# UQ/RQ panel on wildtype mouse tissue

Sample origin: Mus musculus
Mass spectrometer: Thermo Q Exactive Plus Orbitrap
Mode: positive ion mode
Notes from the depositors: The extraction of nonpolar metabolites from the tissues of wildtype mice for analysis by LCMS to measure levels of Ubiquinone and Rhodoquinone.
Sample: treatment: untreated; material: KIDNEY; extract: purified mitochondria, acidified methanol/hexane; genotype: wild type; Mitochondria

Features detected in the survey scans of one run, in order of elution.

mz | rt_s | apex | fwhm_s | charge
857.512 | 620 | 5.3e4 | 1 | -
829.505 | 620 | 5.1e4 | 2 | -
844.453 | 620 | 4.0e4 | 1 | -
901.561 | 620 | 4.6e4 | 1 | -
735.427 | 621 | 1.0e5 | 26 | -
908.530 | 621 | 6.5e4 | 12 | -
801.692 | 621 | 9.2e4 | 7 | -
900.796 | 621 | 3.8e4 | 4 | -
783.993 | 621 | 3.8e4 | 3 | -
862.555 | 621 | 7.0e4 | 11 | -
792.993 | 621 | 5.6e4 | 8 | -
828.484 | 621 | 1.2e5 | 8 | -
802.485 | 621 | 9.3e4 | 2 | -
746.522 | 621 | 7.0e4 | 2 | 1
857.511 | 621 | 5.0e4 | 3 | -
845.546 | 622 | 5.8e4 | 4 | -
878.568 | 622 | 5.7e4 | 14 | -
856.578 | 622 | 5.6e4 | 3 | -
912.563 | 622 | 5.6e4 | 11 | -
761.469 | 622 | 5.4e4 | 2 | -
702.555 | 622 | 4.3e4 | 1 | -
881.757 | 622 | 4.1e4 | 7 | -
844.458 | 622 | 4.5e4 | 4 | -
698.507 | 622 | 4.4e4 | 17 | -
858.761 | 622 | 3.8e4 | 9 | -
741.250 | 622 | 8.0e4 | 7 | -
876.566 | 622 | 8.0e4 | 2 | -
763.612 | 622 | 6.5e4 | 1 | -
800.616 | 622 | 6.9e4 | 1 | -
820.460 | 622 | 5.6e4 | 2 | -
817.559 | 623 | 1.2e5 | 3 | -
906.594 | 623 | 5.1e4 | 7 | -
802.678 | 623 | 5.0e4 | 17 | -
805.497 | 623 | 7.2e4 | 2 | -
858.521 | 623 | 6.2e4 | 4 | -
866.451 | 623 | 5.8e4 | 1 | -
939.462 | 623 | 4.0e4 | 1 | -
816.698 | 623 | 1.2e5 | 54 | -
901.557 | 623 | 4.7e4 | 1 | -
780.992 | 623 | 7.6e4 | 3 | -
